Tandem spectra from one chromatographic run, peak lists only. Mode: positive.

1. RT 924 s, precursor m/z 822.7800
 Peak m/z Abundance
-------------------
 136.9407        54
 234.9180       100
 235.9209         2
 332.8951        74
 333.8991         2
 430.8731        12
 528.8506        39
 529.8502         2
 626.8276        12

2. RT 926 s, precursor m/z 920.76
 Peak m/z Abundance
-------------------
 136.9406        45
 234.9178       100
 235.9213         2
 332.8951        80
 333.8968         1
 430.8726        16
 528.8499        29
 626.8274        33
 627.8254         1
 724.7999         2

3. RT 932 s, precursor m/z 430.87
 Peak m/z Abundance
-------------------
 136.9407       100
 234.9179        80
 235.9209         1
 332.8952        16

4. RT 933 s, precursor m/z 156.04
 Peak m/z Abundance
-------------------
  71.0736         2
  74.0974        13
 130.0634        11
 156.0427       100

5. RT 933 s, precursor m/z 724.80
 Peak m/z Abundance
-------------------
 136.9406        66
 234.9179       100
 235.9210         2
 332.8950        71
 333.8986         2
 430.8725        12
 528.8506        30
 626.8244         6

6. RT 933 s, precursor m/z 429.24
 Peak m/z Abundance
-------------------
 114.9334         2
 136.9406       100
 171.8872         2
 176.8769         4
 187.0366         2
 234.9178        85
 332.8937        12
 350.7928         2
 429.2413        41

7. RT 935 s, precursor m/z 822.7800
 Peak m/z Abundance
-------------------
 136.9407        51
 234.9180       100
 235.9206         1
 332.8951        79
 430.8731        11
 528.8503        41
 529.8509         1
 626.8283        12

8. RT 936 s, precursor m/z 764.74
 Peak m/z Abundance
-------------------
 136.9408         1
 176.8760       100
 234.9182         1
 372.8304        25
 470.8086        12
 568.7844        11
 666.7555         1

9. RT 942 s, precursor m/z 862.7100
 Peak m/z Abundance
-------------------
 136.9409         7
 176.8759       100
 212.8798         2
 234.9188         2
 332.8949         3
 372.8307        39
 470.8082        19
 480.2232         2
 568.7833        14
 666.7622        18

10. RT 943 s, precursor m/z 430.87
 Peak m/z Abundance
-------------------
 136.9408       100
 176.8766         1
 234.9181        76
 235.9226         2
 332.8954        15

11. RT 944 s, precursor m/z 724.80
 Peak m/z Abundance
-------------------
 136.9407        75
 176.8761        10
 178.8746         3
 234.9181       100
 332.8182         2
 332.8958        57
 430.8728        10
 485.0388         2
 528.8493        31
 626.8271         3

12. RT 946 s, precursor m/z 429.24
 Peak m/z Abundance
-------------------
  97.0211         4
 103.1124         5
 136.9408        67
 174.8187         4
 176.8758        82
 234.9184        53
 330.8212         5
 332.8951        20
 429.2417       100

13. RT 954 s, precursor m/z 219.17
 Peak m/z Abundance
-------------------
  60.9390         1
  79.0938         1
 136.9407       100
 203.1443         2
 205.1581         2

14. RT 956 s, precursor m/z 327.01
 Peak m/z Abundance
-------------------
  59.0194         3
  83.0174         4
  94.9047         3
  98.9850       100
 174.9928        71
 181.0023         4
 240.8075         4
 251.0005        26

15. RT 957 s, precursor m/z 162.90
 Peak m/z Abundance
-------------------
 105.0344        34
 139.0168         5
 147.0336         6
 162.9000       100

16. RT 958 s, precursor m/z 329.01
 Peak m/z Abundance
-------------------
  98.9851       100
 109.0372         3
 120.0482         4
 142.1426         4
 174.9933        39
 176.9899        21
 212.8760         4
 251.0009         7
 252.9974         6

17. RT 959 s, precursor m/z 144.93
 Peak m/z Abundance
-------------------
  67.9221         5
  80.9969         6
 121.9666        28
 139.0182         7
 144.9282       100

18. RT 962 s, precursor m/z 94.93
 Peak m/z Abundance
-------------------
  54.0350         3
  68.0506        18
  94.9305       100

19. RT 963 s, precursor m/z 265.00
 Peak m/z Abundance
-------------------
  68.0045         3
 111.0160         3
 223.9777        41
 241.9884       100
 256.0041        21

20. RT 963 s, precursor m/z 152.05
 Peak m/z Abundance
-------------------
  58.0663        16
  58.9254         2
  59.0741        16
  89.0607         2
 152.0479       100

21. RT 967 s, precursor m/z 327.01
 Peak m/z Abundance
-------------------
  98.9850       100
 127.8866         3
 167.1181         3
 174.9930        75
 251.0009        22

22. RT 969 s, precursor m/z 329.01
 Peak m/z Abundance
-------------------
  98.9850       100
 116.0305         3
 174.9933        45
 176.9898        23
 251.0023         4
 252.9977        13

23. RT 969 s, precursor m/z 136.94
 Peak m/z Abundance
-------------------
 136.0221       100
 136.0624        26
 137.0254        12
 137.0600         5

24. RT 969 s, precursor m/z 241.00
 Peak m/z Abundance
-------------------
 213.9936       100
 223.9774        42
 232.0040        56

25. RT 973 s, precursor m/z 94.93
 Peak m/z Abundance
-------------------
  67.0553        13
  68.0505        18
  94.9305       100

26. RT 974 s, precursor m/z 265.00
 Peak m/z Abundance
-------------------
  60.0417         1
 105.8472         1
 190.8455         1
 196.9667         2
 214.9768         2
 223.9776        38
 241.9883       100
 256.0040        28

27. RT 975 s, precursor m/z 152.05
 Peak m/z Abundance
-------------------
  58.0662        12
  59.0740        15
  86.0040         1
 102.0656         1
 134.0601         2
 152.0478       100

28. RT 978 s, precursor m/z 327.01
 Peak m/z Abundance
-------------------
  56.9440         2
  64.0698         2
  88.0768         4
  98.9849       100
 102.9573         3
 114.0388         3
 133.9048         3
 174.9926        61
 179.8764         3
 251.0017        23

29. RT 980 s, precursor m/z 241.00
 Peak m/z Abundance
-------------------
  62.9868         7
 103.0761         9
 158.8279         9
 213.9931       100
 223.9778        52
 232.0039        68

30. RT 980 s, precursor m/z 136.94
 Peak m/z Abundance
-------------------
  54.9526        85
  75.0927       100

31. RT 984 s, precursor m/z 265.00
 Peak m/z Abundance
-------------------
 196.9669         4
 214.9787         1
 223.9777        41
 237.9945         1
 241.9883       100
 256.0042        33

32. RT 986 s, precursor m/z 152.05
 Peak m/z Abundance
-------------------
  58.0663        12
  59.0740        17
  89.0604         1
 152.0479       100

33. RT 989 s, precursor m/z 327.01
 Peak m/z Abundance
-------------------
  87.0623         3
  88.0766         3
  98.9850       100
 144.9279         4
 158.0060         3
 174.9929        53
 250.9998        24
 320.3360         3

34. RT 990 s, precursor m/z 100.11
 Peak m/z Abundance
-------------------
  55.0554        28
  56.9659        10
  58.0298         3
  59.0615       100
  60.0455         6
  71.9530         4
  72.0820         3
  83.0865        72
 100.1130        22

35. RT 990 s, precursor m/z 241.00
 Peak m/z Abundance
-------------------
  59.9339         9
 158.1388        15
 213.9926       100
 223.9778        75
 232.0048       100
 237.7784        12

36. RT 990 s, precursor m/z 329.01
 Peak m/z Abundance
-------------------
  54.0556         2
  73.0375         3
  76.9179         2
  98.9851       100
 174.9931        33
 176.9900        13
 251.0009         3
 252.9980        12
 260.2672         3
 317.1604         3

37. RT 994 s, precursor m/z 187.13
 Peak m/z Abundance
-------------------
  83.0865         8
  88.0225        49
 104.9931       100
 105.0489         1
 127.1237         3
 130.9390         2
 142.0688         1
 170.1184         1
 181.0298         1
 187.1272        51

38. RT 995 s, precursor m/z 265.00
 Peak m/z Abundance
-------------------
  59.0022         3
  86.8648         3
 211.7552         3
 223.9776        43
 241.9883       100
 256.0029        32

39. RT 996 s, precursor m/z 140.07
 Peak m/z Abundance
-------------------
  56.9659         8
  74.0975        51
  98.9762        51
 109.9682         2
 114.0896         2
 116.9866        61
 131.1332         1
 134.9970        51
 136.0000         2
 140.0688       100

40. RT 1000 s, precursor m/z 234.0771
 Peak m/z Abundance
-------------------
  58.8929         2
  66.8986         2
  88.0226         2
 112.0743        26
 128.9541        86
 144.9935        86
 193.1317         8
 234.0777       100

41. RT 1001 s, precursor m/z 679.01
 Peak m/z Abundance
-------------------
 104.9931        14
 128.9540         2
 186.9960        41
 268.9993       100
 270.0021         3
 351.0023         7
 433.0065        23
 515.0096        41
 516.0112         2
 597.0070         2

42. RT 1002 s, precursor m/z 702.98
 Peak m/z Abundance
-------------------
 104.9932         5
 128.9541        83
 186.9962         6
 268.9997         7
 292.9607       100
 316.9200         3
 374.9643        25
 456.9676        12
 538.9713        23
 620.9747        10

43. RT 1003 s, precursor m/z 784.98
 Peak m/z Abundance
-------------------
 104.9930         6
 128.9541        82
 186.9962         6
 268.9990         7
 292.9606       100
 374.9644        24
 456.9679        19
 538.9711        14
 620.9750        13
 702.9809         8

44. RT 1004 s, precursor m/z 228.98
 Peak m/z Abundance
-------------------
  62.9828         7
  64.9785       100
 104.9931        52
 105.9965         3
 186.9954         1

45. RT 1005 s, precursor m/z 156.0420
 Peak m/z Abundance
-------------------
  73.9205         1
  74.0974        13
 130.0634        15
 156.0427       100

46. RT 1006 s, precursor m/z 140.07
 Peak m/z Abundance
-------------------
  56.9660         1
  74.0975        45
  98.9762        22
 114.0896         3
 116.9866        26
 134.9970        20
 140.0687       100

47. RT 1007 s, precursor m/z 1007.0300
 Peak m/z Abundance
-------------------
 104.9931         6
 186.9959        24
 268.9994       100
 351.0028        12
 433.0062        46
 515.0098        44
 597.0127         6
 679.0161        20
 761.0201         6
 843.0239        29

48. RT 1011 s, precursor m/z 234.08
 Peak m/z Abundance
-------------------
  55.0276         1
  88.0224         2
 112.0741        17
 128.9541        12
 144.9934        65
 179.1080         2
 193.1321         7
 234.0777       100

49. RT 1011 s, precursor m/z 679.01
 Peak m/z Abundance
-------------------
 104.9930        14
 186.9959        47
 268.9992       100
 270.0028         3
 351.0024         8
 433.0060        25
 434.0114         1
 515.0098        38
 516.0123         2
 597.0127         3

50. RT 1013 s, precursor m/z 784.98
 Peak m/z Abundance
-------------------
 104.9931         8
 128.9541        72
 186.9955         8
 268.9992        11
 292.9605       100
 374.9639        26
 456.9682        19
 538.9705        15
 620.9737        15
 702.9761         6

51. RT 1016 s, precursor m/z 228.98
 Peak m/z Abundance
-------------------
  62.9828         5
  64.9784       100
  83.0864         1
 104.9931        59
 105.9966         3
 186.9958         3

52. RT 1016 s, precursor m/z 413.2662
 Peak m/z Abundance
-------------------
 153.1756         2
 155.9084         2
 189.0162         2
 194.1693         2
 301.1419        13
 413.2675       100

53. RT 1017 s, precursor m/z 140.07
 Peak m/z Abundance
-------------------
  56.9658         2
  71.9528         1
  74.0974        43
  75.1006         1
  98.9761        17
 114.0897         5
 116.9866        20
 117.9553         1
 134.9971        19
 140.0688       100

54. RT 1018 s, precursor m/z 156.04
 Peak m/z Abundance
-------------------
  74.0973        10
 130.0635        11
 156.0427       100

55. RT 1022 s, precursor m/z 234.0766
 Peak m/z Abundance
-------------------
  59.0664         2
  80.9244         2
 112.0740        23
 128.9541        34
 132.8866         2
 144.9936        86
 165.8859         3
 193.1317         3
 234.0776       100

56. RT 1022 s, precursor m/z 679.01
 Peak m/z Abundance
-------------------
 104.9930        14
 128.9539         3
 186.9960        48
 268.9993       100
 270.0024         3
 351.0023         9
 433.0061        23
 515.0099        36
 516.0098         2
 597.0063         2

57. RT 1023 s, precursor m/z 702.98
 Peak m/z Abundance
-------------------
 104.9929         6
 128.9540        85
 186.9962         5
 268.9991         3
 292.9603       100
 293.9626         2
 374.9641        23
 456.9663        16
 538.9701        22
 620.9730         9

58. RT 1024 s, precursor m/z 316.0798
 Peak m/z Abundance
-------------------
  78.8917         1
 112.0743         3
 128.9541        37
 144.9933        12
 166.9754         2
 234.0776       100
 234.9184        29
 235.0811         5

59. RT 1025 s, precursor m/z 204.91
 Peak m/z Abundance
-------------------
  57.0710         6
  62.9828         6
 116.0534         4
 149.0239        53
 164.9211       100
 204.9137        12

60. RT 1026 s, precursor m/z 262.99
 Peak m/z Abundance
-------------------
 104.9930       100
 126.8571         2
 130.0503         2
 142.9391         8
 164.9210        21
 180.8950        11
 180.9787         3
 204.9134         2
 221.1642         3
 262.9860        20

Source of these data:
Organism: Cellulomonas_sp
Acquired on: Q Exactive
Preparation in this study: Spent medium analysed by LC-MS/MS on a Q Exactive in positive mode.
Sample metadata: treatment: bacterial isolate incubation in plant exudates; material: spent medium; strain: URHD0024; method: Q Exactive, positive mode, LC-MS/MS
Data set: Avena isolates exudates uptake
